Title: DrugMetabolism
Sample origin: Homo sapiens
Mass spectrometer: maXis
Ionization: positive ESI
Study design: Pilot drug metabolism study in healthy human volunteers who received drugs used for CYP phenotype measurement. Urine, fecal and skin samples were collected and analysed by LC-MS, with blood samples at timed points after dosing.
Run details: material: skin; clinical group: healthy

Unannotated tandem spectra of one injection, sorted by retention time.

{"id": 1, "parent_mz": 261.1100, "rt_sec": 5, "peaks": {"136.918": 7,"167.976": 10,"176.881": 6,"183.051": 5,"190.949": 6,"209.157": 12,"218.961": 9,"221.972": 6,"236.956": 6,"261.108": 100}}

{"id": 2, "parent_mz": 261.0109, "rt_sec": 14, "peaks": {"80.942": 100,"82.942": 17,"140.958": 4,"199.989": 3,"200.047": 6,"200.157": 5,"203.051": 55,"218.986": 3,"219.048": 4,"225.039": 7}}

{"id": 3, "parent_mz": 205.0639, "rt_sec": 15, "peaks": {"80.947": 8,"112.085": 7,"145.057": 10,"162.097": 6,"170.052": 7,"182.025": 7,"186.019": 6,"187.070": 10,"203.049": 23,"205.067": 100}}

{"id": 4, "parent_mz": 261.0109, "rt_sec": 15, "peaks": {"80.943": 100,"81.081": 7,"82.940": 10,"170.091": 9,"203.051": 40,"205.068": 9,"206.999": 10,"235.033": 7,"244.090": 8,"259.100": 6}}

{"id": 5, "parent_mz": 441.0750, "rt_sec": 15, "peaks": {"80.943": 90,"82.940": 29,"134.996": 10,"203.051": 45,"225.032": 33,"259.078": 8,"261.009": 100,"262.010": 16,"263.007": 21,"347.041": 6}}

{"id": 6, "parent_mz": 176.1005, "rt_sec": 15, "peaks": {"97.072": 4,"113.070": 12,"114.051": 5,"130.094": 5,"142.082": 4,"156.036": 8,"158.089": 6,"159.076": 100,"160.078": 6,"176.101": 33}}

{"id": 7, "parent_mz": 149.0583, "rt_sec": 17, "peaks": {"84.040": 7,"102.052": 15,"103.036": 4,"105.030": 8,"119.012": 4,"130.006": 4,"130.049": 25,"130.098": 8,"131.956": 5,"149.058": 100}}

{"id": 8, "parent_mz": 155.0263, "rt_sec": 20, "peaks": {"83.003": 8,"92.008": 7,"100.987": 13,"101.014": 9,"105.016": 8,"119.015": 37,"128.022": 100,"128.981": 12,"141.029": 10,"146.992": 11}}

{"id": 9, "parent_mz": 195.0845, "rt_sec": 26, "peaks": {"99.077": 7,"117.931": 8,"131.035": 6,"132.981": 7,"135.042": 13,"137.060": 7,"167.962": 8,"172.046": 13,"192.043": 6,"195.087": 100}}

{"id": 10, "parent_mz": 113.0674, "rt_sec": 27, "peaks": {"90.941": 51,"100.938": 78,"113.069": 100}}

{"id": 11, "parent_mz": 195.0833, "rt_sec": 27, "peaks": {"125.002": 8,"125.961": 7,"135.043": 16,"140.982": 11,"152.075": 8,"165.027": 8,"171.955": 7,"175.041": 9,"180.965": 8,"195.084": 100}}

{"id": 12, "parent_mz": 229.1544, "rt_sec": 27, "peaks": {"83.017": 12,"126.051": 15,"128.949": 23,"149.055": 37,"163.929": 15,"166.046": 11,"181.951": 16,"184.059": 36,"185.064": 12,"229.156": 100}}

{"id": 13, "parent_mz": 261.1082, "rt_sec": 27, "peaks": {"120.065": 12,"130.080": 13,"140.967": 8,"142.054": 14,"154.957": 9,"160.015": 11,"187.003": 11,"235.042": 8,"236.952": 16,"261.111": 100}}

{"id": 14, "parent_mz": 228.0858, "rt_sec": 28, "peaks": {"113.961": 15,"149.058": 21,"159.969": 13,"166.049": 20,"167.075": 22,"181.948": 19,"184.060": 75,"195.072": 14,"204.968": 14,"228.087": 100}}

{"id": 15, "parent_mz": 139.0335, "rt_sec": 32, "peaks": {"81.024": 9,"97.057": 14,"104.944": 5,"120.039": 8,"121.023": 7,"121.037": 6,"135.955": 6,"139.034": 100}}

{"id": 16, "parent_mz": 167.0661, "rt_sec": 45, "peaks": {"84.955": 35,"95.043": 9,"102.940": 8,"109.074": 9,"120.074": 10,"125.985": 11,"143.996": 33,"144.990": 9,"149.949": 7,"167.067": 100}}

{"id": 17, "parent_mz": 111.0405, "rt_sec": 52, "peaks": {"86.944": 6,"86.999": 13,"87.110": 6,"96.007": 8,"97.006": 6,"98.945": 5,"111.040": 100}}

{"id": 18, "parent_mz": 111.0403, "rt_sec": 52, "peaks": {"77.995": 7,"86.999": 20,"93.018": 9,"96.004": 21,"98.946": 7,"111.040": 100}}

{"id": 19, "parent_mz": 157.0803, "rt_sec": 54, "peaks": {"113.057": 4,"116.006": 5,"125.004": 12,"128.943": 6,"133.059": 5,"133.977": 10,"135.943": 6,"143.037": 5,"153.952": 7,"157.082": 100}}

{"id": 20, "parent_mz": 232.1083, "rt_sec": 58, "peaks": {"94.061": 79,"133.919": 39,"168.103": 39,"171.058": 39,"172.005": 54,"188.119": 100,"189.118": 39,"209.082": 41,"211.106": 74,"232.110": 97}}

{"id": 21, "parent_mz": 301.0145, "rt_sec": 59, "peaks": {"185.080": 8,"186.085": 7,"187.097": 5,"192.876": 5,"204.033": 5,"221.057": 100,"222.062": 21,"223.053": 20,"277.045": 5,"301.012": 24}}

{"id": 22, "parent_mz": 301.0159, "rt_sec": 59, "peaks": {"186.090": 20,"204.032": 8,"205.038": 3,"208.952": 3,"221.057": 100,"222.064": 14,"223.055": 19,"233.018": 3,"278.985": 3,"301.018": 15}}

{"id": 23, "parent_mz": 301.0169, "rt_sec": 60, "peaks": {"157.084": 5,"158.085": 5,"185.083": 7,"186.087": 17,"187.025": 4,"219.040": 3,"221.058": 100,"222.061": 16,"223.055": 23,"301.016": 7}}

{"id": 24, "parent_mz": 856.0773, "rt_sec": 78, "peaks": {"233.077": 51,"233.121": 8,"235.057": 100,"235.196": 8,"236.060": 17,"239.093": 7,"323.182": 6,"480.475": 6,"622.035": 6,"644.008": 56}}

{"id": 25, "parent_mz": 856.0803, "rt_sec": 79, "peaks": {"229.075": 4,"233.078": 33,"235.058": 100,"236.063": 12,"237.130": 3,"586.050": 3,"635.396": 4,"644.010": 35,"645.013": 9,"714.092": 3}}

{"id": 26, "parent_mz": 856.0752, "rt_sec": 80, "peaks": {"233.078": 42,"235.058": 100,"236.063": 13,"237.058": 7,"340.970": 4,"542.547": 5,"622.039": 3,"644.011": 38,"645.973": 4,"712.888": 4}}

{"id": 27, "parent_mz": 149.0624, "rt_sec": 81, "peaks": {"84.044": 7,"104.003": 11,"105.959": 11,"123.078": 4,"128.018": 4,"129.976": 6,"132.000": 5,"143.979": 7,"146.017": 5,"149.059": 100}}

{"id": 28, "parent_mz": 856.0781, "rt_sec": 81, "peaks": {"221.019": 5,"233.077": 48,"234.081": 13,"235.057": 100,"236.058": 18,"236.085": 5,"261.072": 5,"644.007": 52,"645.019": 5,"851.925": 6}}

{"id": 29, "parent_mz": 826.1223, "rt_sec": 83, "peaks": {"146.057": 7,"188.071": 15,"189.075": 12,"205.095": 26,"374.380": 5,"431.469": 5,"621.768": 5,"622.028": 100,"623.032": 16,"709.976": 4}}

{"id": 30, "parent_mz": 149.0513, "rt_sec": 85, "peaks": {"81.024": 41,"89.935": 65,"105.029": 100,"106.035": 32,"118.939": 38,"131.925": 30}}
